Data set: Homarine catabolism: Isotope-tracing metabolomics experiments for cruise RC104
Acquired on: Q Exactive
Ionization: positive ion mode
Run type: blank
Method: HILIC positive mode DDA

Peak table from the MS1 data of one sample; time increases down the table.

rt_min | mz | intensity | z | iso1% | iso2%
12.91 | 166.0710 | 1.2e4 | - | - | -
12.91 | 327.9436 | 1.2e4 | - | - | -
12.91 | 184.0373 | 7.5e3 | - | - | -
12.91 | 149.0134 | 7.1e3 | - | - | -
12.91 | 101.0349 | 5.3e3 | - | - | -
12.91 | 289.9582 | 5.0e3 | - | - | -
12.93 | 340.2672 | 1.8e4 | - | - | -
12.93 | 229.1990 | 8.2e3 | - | - | -
12.93 | 109.1015 | 5.6e3 | - | - | -
12.93 | 160.0228 | 5.5e3 | - | - | -
12.93 | 160.9013 | 5.5e3 | - | - | -
12.96 | 76.0763 | 1.1e4 | - | - | -
12.96 | 269.9422 | 7.4e3 | - | - | -
12.96 | 141.1134 | 7.2e3 | - | - | -
12.96 | 239.0337 | 5.8e3 | - | - | -
12.96 | 184.9199 | 5.7e3 | - | - | -
12.96 | 222.1123 | 5.7e3 | - | - | -
12.96 | 244.1906 | 5.2e3 | - | - | -
12.98 | 492.3235 | 6.7e3 | - | - | -
12.98 | 151.0964 | 5.2e3 | - | - | -
13.01 | 318.1119 | 1.8e4 | - | - | -
13.01 | 324.2166 | 6.6e3 | - | - | -
13.01 | 224.0705 | 6.1e3 | - | - | -
13.01 | 94.0530 | 5.7e3 | - | - | -
13.03 | 239.0212 | 6.6e3 | - | - | -
13.03 | 63.0641 | 6.6e3 | - | - | -
13.03 | 130.1339 | 6.2e3 | - | - | -
13.03 | 181.1627 | 5.8e3 | - | - | -
13.03 | 218.9552 | 5.7e3 | - | - | -
13.03 | 422.8945 | 4.9e3 | - | - | -
13.05 | 122.9699 | 1.6e4 | - | - | -
13.05 | 179.9967 | 7.3e3 | - | - | -
13.05 | 140.0168 | 6.8e3 | - | - | -
13.05 | 346.8585 | 6.1e3 | - | - | -
13.05 | 142.1464 | 6.0e3 | - | - | -
13.05 | 164.0335 | 5.8e3 | - | - | -
13.05 | 160.1444 | 5.8e3 | - | - | -
13.05 | 170.1287 | 5.0e3 | - | - | -
13.08 | 106.9719 | 1.0e4 | - | - | -
13.08 | 252.9156 | 8.8e3 | - | - | -
13.08 | 170.0270 | 6.9e3 | - | - | -
13.10 | 82.0143 | 2.9e4 | - | - | -
13.10 | 165.0304 | 6.4e3 | - | - | -
13.10 | 166.0498 | 6.2e3 | - | - | -
13.10 | 61.0485 | 5.2e3 | - | - | -
13.13 | 198.0091 | 1.7e4 | - | - | -
13.13 | 102.5359 | 7.8e3 | - | - | -
13.13 | 389.9053 | 6.0e3 | - | - | -
13.15 | 383.3993 | 2.6e4 | - | - | -
13.15 | 231.9828 | 2.3e4 | - | - | -
13.15 | 262.9467 | 6.6e3 | - | - | -
13.15 | 190.0497 | 6.4e3 | - | - | -
13.15 | 65.0267 | 5.5e3 | - | - | -
13.17 | 284.9878 | 2.1e4 | - | - | -
13.17 | 124.0039 | 2.0e4 | - | - | -
13.17 | 219.9892 | 1.9e4 | - | - | -
13.17 | 220.8875 | 8.0e3 | - | - | -
13.17 | 346.9497 | 7.9e3 | - | - | -
13.17 | 319.9362 | 7.6e3 | - | - | -
13.17 | 89.0795 | 5.8e3 | - | - | -
13.17 | 102.0223 | 5.0e3 | - | - | -
13.17 | 184.0300 | 4.8e3 | - | - | -
13.17 | 311.9660 | 4.8e3 | - | - | -
13.17 | 245.9684 | 4.8e3 | - | - | -
13.20 | 247.9603 | 2.6e4 | - | - | -
13.20 | 133.0635 | 7.6e3 | - | - | -
13.20 | 211.1077 | 6.4e3 | - | - | -
13.20 | 90.0554 | 5.5e3 | - | - | -
13.20 | 240.9648 | 5.5e3 | - | - | -
13.22 | 308.8857 | 9.1e3 | - | - | -
13.22 | 242.9103 | 7.8e3 | - | - | -
13.22 | 138.9871 | 6.7e3 | - | - | -
13.22 | 261.9127 | 6.1e3 | - | - | -
13.25 | 313.0000 | 1.7e4 | - | - | -
13.25 | 125.0822 | 5.9e3 | - | - | -
13.25 | 82.5376 | 5.6e3 | - | - | -
13.25 | 229.0721 | 5.3e3 | - | - | -
13.27 | 239.9640 | 3.6e4 | - | - | -
13.27 | 345.9156 | 1.1e4 | - | - | -
13.27 | 252.9306 | 6.8e3 | - | - | -
13.27 | 232.9836 | 6.8e3 | - | - | -
13.27 | 142.0038 | 6.3e3 | - | - | -
13.27 | 103.0506 | 5.8e3 | - | - | -
13.27 | 254.9656 | 5.8e3 | - | - | -
13.27 | 201.0389 | 5.2e3 | - | - | -
13.27 | 138.0661 | 4.9e3 | - | - | -
13.29 | 244.9345 | 1.4e4 | - | - | -
13.29 | 195.1220 | 5.3e3 | - | - | -
13.32 | 303.1772 | 8.3e3 | - | - | -
13.32 | 264.9092 | 7.5e3 | - | - | -
13.32 | 73.0403 | 6.7e3 | - | - | -
13.32 | 342.8581 | 5.2e3 | - | - | -
13.32 | 75.0941 | 5.2e3 | - | - | -
13.34 | 337.8782 | 7.3e3 | - | - | -
13.34 | 289.9581 | 7.1e3 | - | - | -
13.34 | 92.0711 | 4.9e3 | - | - | -
13.37 | 150.0267 | 6.0e3 | - | - | -
13.37 | 286.2121 | 5.0e3 | - | - | -
13.39 | 142.0862 | 6.8e3 | - | - | -
13.39 | 151.0964 | 6.0e3 | - | - | -
13.39 | 95.0189 | 5.6e3 | - | - | -
13.39 | 422.8944 | 5.4e3 | - | - | -
13.39 | 390.9393 | 5.0e3 | - | - | -
13.39 | 154.0049 | 4.9e3 | - | - | -
13.42 | 147.0077 | 5.5e3 | - | - | -
13.44 | 248.9405 | 9.0e3 | - | - | -
13.44 | 204.9009 | 8.3e3 | - | - | -
13.44 | 160.1808 | 6.8e3 | - | - | -
13.44 | 239.0212 | 5.3e3 | - | - | -
13.46 | 368.8404 | 9.9e3 | - | - | -
13.46 | 220.9899 | 6.2e3 | - | - | -
13.46 | 88.0874 | 5.5e3 | - | - | -
13.46 | 275.0908 | 4.8e3 | - | - | -
13.46 | 190.0498 | 4.8e3 | - | - | -
13.49 | 343.8954 | 1.6e4 | - | - | -
13.49 | 141.9767 | 6.7e3 | - | - | -
13.49 | 256.1654 | 5.4e3 | - | - | -
13.51 | 536.1650 | 5.9e3 | - | - | -
13.51 | 164.0336 | 5.3e3 | - | - | -
13.51 | 268.2493 | 5.0e3 | - | - | -
13.54 | 199.0414 | 1.3e4 | - | - | -
13.54 | 300.9044 | 9.6e3 | - | - | -
13.54 | 118.1228 | 6.6e3 | - | - | -
13.54 | 207.9141 | 5.8e3 | - | - | -
13.56 | 99.5315 | 9.6e3 | - | - | -
13.56 | 182.9689 | 6.9e3 | - | - | -
13.56 | 178.9927 | 6.2e3 | - | - | -
13.58 | 90.5263 | 7.1e3 | - | - | -
13.58 | 436.3418 | 6.7e3 | - | - | -
13.58 | 109.1015 | 6.2e3 | - | - | -
13.58 | 102.0223 | 5.6e3 | - | - | -
13.58 | 99.0921 | 4.8e3 | - | - | -
13.61 | 300.9654 | 1.8e4 | - | - | -
13.61 | 219.9295 | 1.1e4 | - | - | -
13.61 | 222.9524 | 8.3e3 | - | - | -
13.61 | 167.0494 | 6.3e3 | - | - | -
13.61 | 112.9315 | 5.7e3 | - | - | -
13.61 | 195.1227 | 5.0e3 | - | - | -
13.63 | 98.9951 | 2.0e4 | - | - | -
13.63 | 327.9176 | 1.7e4 | - | - | -
13.63 | 263.9102 | 1.2e4 | - | - | -
13.63 | 236.8934 | 1.1e4 | - | - | -
13.63 | 106.0529 | 1.0e4 | - | - | -
13.63 | 139.0502 | 6.5e3 | - | - | -
13.63 | 107.0607 | 5.8e3 | - | - | -
13.63 | 218.9551 | 5.5e3 | - | - | -
13.66 | 202.9180 | 1.9e4 | - | - | -
13.66 | 197.9719 | 1.6e4 | - | - | -
13.66 | 405.8831 | 1.5e4 | - | - | -
13.66 | 450.9068 | 9.2e3 | - | - | -
13.66 | 139.0282 | 6.5e3 | - | - | -
13.68 | 283.9538 | 1.5e4 | - | - | -
13.68 | 167.0469 | 1.4e4 | - | - | -
13.68 | 434.8123 | 6.9e3 | - | - | -
13.68 | 101.0349 | 5.8e3 | - | - | -
13.68 | 132.1020 | 5.4e3 | - | - | -
13.71 | 269.0103 | 7.0e3 | - | - | -
13.71 | 160.9014 | 4.8e3 | - | - | -
13.73 | 304.9017 | 1.1e4 | - | - | -
13.73 | 233.9803 | 8.1e3 | - | - | -
13.73 | 118.0351 | 7.4e3 | - | - | -
13.75 | 196.9751 | 1.4e4 | - | - | -
13.75 | 229.9498 | 1.1e4 | - | - | -
13.75 | 117.1025 | 8.0e3 | - | - | -
13.75 | 209.0519 | 6.6e3 | - | - | -
13.75 | 255.9622 | 6.3e3 | - | - | -
13.75 | 87.0558 | 5.5e3 | - | - | -
13.78 | 273.2534 | 1.1e4 | - | - | -
13.78 | 206.9339 | 8.2e3 | - | - | -
13.78 | 112.0508 | 7.5e3 | - | - | -
13.78 | 141.1134 | 6.5e3 | - | - | -
13.78 | 130.1339 | 5.4e3 | - | - | -
13.78 | 199.1885 | 5.0e3 | - | - | -
13.78 | 412.8301 | 4.9e3 | - | - | -
13.80 | 328.9776 | 2.0e4 | - | - | -
13.80 | 173.9924 | 1.6e4 | - | - | -
13.80 | 284.9268 | 1.0e4 | - | - | -
13.80 | 403.8499 | 8.4e3 | - | - | -
13.80 | 212.9383 | 6.4e3 | - | - | -
13.80 | 139.0073 | 5.7e3 | - | - | -
13.82 | 157.9794 | 1.0e4 | - | - | -
13.82 | 237.9872 | 9.4e3 | - | - | -
13.82 | 188.9233 | 7.0e3 | - | - | -
13.82 | 469.8211 | 6.4e3 | - | - | -
13.82 | 409.8804 | 6.2e3 | - | - | -
13.82 | 318.9024 | 6.2e3 | - | - | -
13.82 | 88.0221 | 5.4e3 | - | - | -
13.82 | 308.8989 | 4.9e3 | - | - | -
13.85 | 389.9054 | 7.6e3 | - | - | -
13.85 | 317.0778 | 7.4e3 | - | - | -
13.85 | 82.5377 | 6.3e3 | - | - | -
13.85 | 222.1123 | 5.4e3 | - | - | -
13.85 | 102.0665 | 5.1e3 | - | - | -
13.85 | 187.1263 | 5.1e3 | - | - | -
13.87 | 337.8781 | 8.6e3 | - | - | -
13.87 | 288.9241 | 7.0e3 | - | - | -
13.87 | 347.8925 | 6.5e3 | - | - | -
13.90 | 178.9029 | 2.5e4 | - | - | -
13.90 | 284.8671 | 1.1e4 | - | - | -
13.90 | 252.9306 | 7.1e3 | - | - | -
13.90 | 198.0171 | 5.3e3 | - | - | -
13.92 | 333.0553 | 1.1e4 | - | - | -
13.92 | 88.0874 | 7.6e3 | - | - | -
13.92 | 273.1265 | 7.3e3 | - | - | -
13.92 | 342.8572 | 6.7e3 | - | - | -
13.92 | 138.9872 | 6.6e3 | - | - | -
13.92 | 158.0317 | 6.1e3 | - | - | -
13.92 | 184.9200 | 5.7e3 | - | - | -
13.95 | 78.9563 | 2.1e4 | - | - | -
13.95 | 83.0657 | 9.1e3 | - | - | -
13.95 | 214.1097 | 7.8e3 | - | - | -
13.95 | 139.0281 | 7.2e3 | - | - | -
13.97 | 194.9403 | 1.0e4 | - | - | -
13.97 | 263.9435 | 9.9e3 | - | - | -
13.97 | 349.9255 | 8.2e3 | - | - | -
13.97 | 422.8946 | 5.3e3 | - | - | -
13.99 | 218.8954 | 2.8e4 | - | - | -
13.99 | 226.9364 | 2.4e4 | - | - | -
13.99 | 240.9981 | 2.0e4 | - | - | -
13.99 | 326.8837 | 1.6e4 | - | - | -
13.99 | 276.8858 | 1.4e4 | - | - | -
13.99 | 223.9865 | 1.2e4 | - | - | -
13.99 | 99.9877 | 8.5e3 | - | - | -
13.99 | 245.9685 | 6.1e3 | - | - | -
13.99 | 222.0240 | 5.1e3 | - | - | -
13.99 | 100.0509 | 5.0e3 | - | - | -
13.99 | 256.1654 | 5.0e3 | - | - | -
14.02 | 303.9026 | 2.7e4 | - | - | -
14.02 | 237.0008 | 2.7e4 | - | - | -
14.02 | 362.9272 | 1.8e4 | - | - | -
14.02 | 344.9552 | 1.8e4 | - | - | -
14.02 | 256.9755 | 1.6e4 | - | - | -
14.02 | 406.9171 | 1.5e4 | - | - | -
14.02 | 187.9448 | 1.4e4 | - | - | -
14.02 | 305.9356 | 1.3e4 | - | - | -
14.02 | 289.9581 | 7.5e3 | - | - | -
14.02 | 399.0270 | 6.0e3 | - | - | -
14.02 | 158.0964 | 5.9e3 | - | - | -
14.02 | 141.0221 | 5.5e3 | - | - | -
14.02 | 216.9789 | 5.4e3 | - | - | -
14.04 | 188.9415 | 1.5e4 | - | - | -
14.04 | 361.8931 | 1.1e4 | - | - | -
14.04 | 235.9667 | 1.0e4 | - | - | -
14.04 | 318.8426 | 7.5e3 | - | - | -
14.04 | 164.9813 | 6.8e3 | - | - | -
14.04 | 390.9394 | 6.5e3 | - | - | -
14.04 | 270.1480 | 6.4e3 | - | - | -
14.04 | 336.3258 | 5.7e3 | - | - | -
14.04 | 492.3235 | 5.4e3 | - | - | -
14.04 | 286.8911 | 5.3e3 | - | - | -
14.04 | 92.0711 | 5.1e3 | - | - | -
14.04 | 244.1906 | 5.0e3 | - | - | -
14.07 | 199.0059 | 2.6e4 | - | - | -
14.07 | 180.9395 | 1.1e4 | - | - | -
14.07 | 123.0489 | 1.1e4 | - | - | -
14.07 | 358.2009 | 6.7e3 | - | - | -
14.07 | 262.9095 | 6.5e3 | - | - | -
14.07 | 291.0683 | 6.2e3 | - | - | -
14.07 | 254.9656 | 6.0e3 | - | - | -
14.07 | 83.0151 | 5.6e3 | - | - | -
14.07 | 434.8122 | 5.6e3 | - | - | -
14.07 | 213.2816 | 4.8e3 | - | - | -
14.09 | 130.9329 | 3.8e4 | - | - | -
14.09 | 154.9477 | 2.4e4 | - | - | -
14.09 | 234.9176 | 1.2e4 | - | - | -
14.09 | 453.8442 | 1.2e4 | - | - | -
14.09 | 261.1431 | 9.7e3 | - | - | -
14.09 | 172.9584 | 8.6e3 | - | - | -
14.09 | 222.9170 | 7.9e3 | - | - | -
14.09 | 102.5359 | 7.2e3 | - | - | -
14.09 | 139.0073 | 5.3e3 | - | - | -
14.11 | 252.8709 | 9.0e3 | - | - | -
14.11 | 277.9197 | 7.3e3 | - | - | -
14.11 | 198.0117 | 7.3e3 | - | - | -
14.11 | 392.8551 | 6.1e3 | - | - | -
14.11 | 409.8803 | 5.4e3 | - | - | -
14.11 | 209.0519 | 4.7e3 | - | - | -
14.14 | 211.9518 | 2.5e4 | - | - | -
14.14 | 334.0893 | 2.0e4 | - | - | -
14.14 | 141.0138 | 1.4e4 | - | - | -
14.14 | 255.9415 | 9.2e3 | - | - | -
14.14 | 318.9023 | 5.5e3 | - | - | -
14.16 | 101.9846 | 2.0e4 | - | - | -
14.16 | 198.0091 | 2.0e4 | - | - | -
14.16 | 253.9647 | 1.8e4 | - | - | -
14.16 | 277.9235 | 1.4e4 | - | - | -
14.16 | 136.9462 | 9.9e3 | - | - | -
14.16 | 321.9007 | 9.8e3 | - | - | -
14.16 | 378.9047 | 5.5e3 | - | - | -
14.16 | 346.8585 | 5.4e3 | - | - | -
14.16 | 203.9706 | 5.1e3 | - | - | -
14.18 | 305.9402 | 6.8e3 | - | - | -
14.18 | 140.0168 | 6.8e3 | - | - | -
14.21 | 260.1506 | 2.6e4 | - | - | -
14.21 | 168.9459 | 2.1e4 | - | - | -
14.21 | 223.0501 | 8.2e3 | - | - | -
14.21 | 165.0304 | 5.2e3 | - | - | -
14.23 | 302.8687 | 2.1e4 | - | - | -
14.23 | 179.0103 | 2.0e4 | - | - | -
14.23 | 177.9763 | 7.4e3 | - | - | -
14.23 | 112.0872 | 6.6e3 | - | - | -
14.23 | 160.1444 | 6.6e3 | - | - | -
14.23 | 147.0077 | 5.8e3 | - | - | -
14.23 | 143.0301 | 4.7e3 | - | - | -
14.26 | 292.9080 | 1.1e4 | - | - | -
14.26 | 165.0121 | 8.1e3 | - | - | -
14.26 | 434.9293 | 6.3e3 | - | - | -
14.26 | 238.9804 | 6.0e3 | - | - | -
14.26 | 107.0606 | 5.7e3 | - | - | -
14.26 | 74.1011 | 5.6e3 | - | - | -
14.26 | 139.0501 | 5.3e3 | - | - | -
14.26 | 387.8850 | 5.0e3 | - | - | -
14.28 | 170.9253 | 1.8e4 | - | - | -
14.28 | 375.1159 | 9.7e3 | - | - | -
14.28 | 180.9895 | 8.4e3 | - | - | -
14.28 | 240.9646 | 7.6e3 | - | - | -
14.28 | 409.8801 | 6.7e3 | - | - | -
14.28 | 290.0343 | 5.3e3 | - | - | -
14.28 | 189.9699 | 5.3e3 | - | - | -
14.30 | 245.9273 | 1.6e4 | - | - | -
14.30 | 183.0283 | 9.6e3 | - | - | -
14.30 | 280.8868 | 7.3e3 | - | - | -
14.30 | 425.8577 | 6.3e3 | - | - | -
14.30 | 167.0494 | 5.8e3 | - | - | -
14.33 | 100.0247 | 3.1e4 | 1 | 15 | 21
14.33 | 179.9555 | 1.1e4 | - | - | -
14.33 | 182.0774 | 9.6e3 | - | - | -
14.33 | 308.9295 | 6.7e3 | - | - | -
14.33 | 74.0929 | 5.1e3 | - | - | -
14.35 | 159.0077 | 8.9e3 | - | - | -
14.35 | 247.9065 | 7.8e3 | - | - | -
14.35 | 83.0560 | 6.4e3 | - | - | -
14.35 | 63.0641 | 5.0e3 | - | - | -
14.37 | 238.8866 | 5.6e3 | - | - | -
14.37 | 176.1433 | 5.3e3 | - | - | -
14.37 | 138.0661 | 4.7e3 | - | - | -
14.40 | 183.0277 | 6.6e3 | - | - | -
14.42 | 298.9468 | 2.8e4 | - | - | -
14.42 | 222.9108 | 2.5e4 | - | - | -
14.42 | 340.9036 | 1.6e4 | - | - | -
14.42 | 339.8696 | 1.5e4 | - | - | -
14.42 | 87.0558 | 6.3e3 | - | - | -
14.42 | 149.0134 | 5.1e3 | - | - | -
14.45 | 299.9810 | 1.9e4 | - | - | -
14.45 | 158.9124 | 1.5e4 | - | - | -
14.45 | 281.9206 | 1.0e4 | - | - | -
14.45 | 123.0554 | 5.0e3 | - | - | -
14.47 | 285.9635 | 3.1e4 | - | - | -
14.47 | 257.9321 | 3.0e4 | - | - | -
14.47 | 412.8910 | 3.0e4 | - | - | -
14.47 | 486.8583 | 2.9e4 | - | - | -
14.47 | 322.9462 | 2.7e4 | - | - | -
14.47 | 396.9134 | 2.6e4 | - | - | -
14.47 | 183.9650 | 2.5e4 | - | - | -
14.47 | 371.8646 | 1.8e4 | - | - | -
14.47 | 520.3548 | 1.5e4 | - | - | -
14.47 | 166.0497 | 7.2e3 | - | - | -
14.47 | 436.3418 | 7.0e3 | - | - | -
14.47 | 142.0862 | 6.6e3 | - | - | -
14.50 | 189.0902 | 3.2e4 | - | - | -
14.50 | 270.1479 | 2.7e4 | - | - | -
14.50 | 470.8808 | 2.5e4 | - | - | -
14.50 | 585.8748 | 8.8e3 | - | - | -
14.50 | 72.0450 | 5.3e3 | - | - | -
14.52 | 132.1019 | 5.4e3 | - | - | -
14.52 | 75.0941 | 5.2e3 | - | - | -
14.52 | 101.1158 | 4.9e3 | - | - | -
14.54 | 355.3679 | 8.4e3 | - | - | -
14.54 | 199.1885 | 5.9e3 | - | - | -
14.54 | 88.0220 | 5.8e3 | - | - | -
14.59 | 220.9703 | 1.2e4 | - | - | -
14.59 | 277.9737 | 5.8e3 | - | - | -
14.59 | 232.1137 | 5.4e3 | - | - | -
14.62 | 90.5263 | 1.2e4 | - | - | -
14.62 | 249.0254 | 1.1e4 | - | - | -
14.62 | 652.9774 | 8.4e3 | - | - | -
14.62 | 140.0818 | 7.8e3 | - | - | -
14.62 | 103.0506 | 7.7e3 | - | - | -
14.62 | 109.0763 | 7.4e3 | - | - | -
14.62 | 450.8873 | 6.0e3 | - | - | -
14.62 | 94.0529 | 5.2e3 | - | - | -
14.64 | 368.9421 | 1.7e4 | - | - | -
14.64 | 231.9936 | 1.5e4 | - | - | -
14.64 | 319.9876 | 1.3e4 | - | - | -
14.64 | 812.9035 | 1.1e4 | - | - | -
14.64 | 234.1851 | 1.1e4 | - | - | -
14.64 | 164.1280 | 1.1e4 | - | - | -
14.64 | 593.5022 | 7.6e3 | - | - | -
14.64 | 137.1072 | 6.5e3 | - | - | -
14.64 | 256.1652 | 6.4e3 | - | - | -
14.64 | 65.0267 | 5.9e3 | - | - | -
14.64 | 114.0552 | 5.3e3 | - | - | -
14.66 | 294.9375 | 2.6e4 | - | - | -
14.66 | 310.9522 | 2.2e4 | - | - | -
14.66 | 690.9696 | 1.9e4 | - | - | -
14.66 | 254.9725 | 1.6e4 | - | - | -
14.66 | 880.9869 | 1.6e4 | 1 | 75 | -
14.66 | 252.0130 | 1.5e4 | - | - | -
14.66 | 228.2321 | 1.5e4 | - | - | -
14.66 | 824.4884 | 1.4e4 | - | - | -
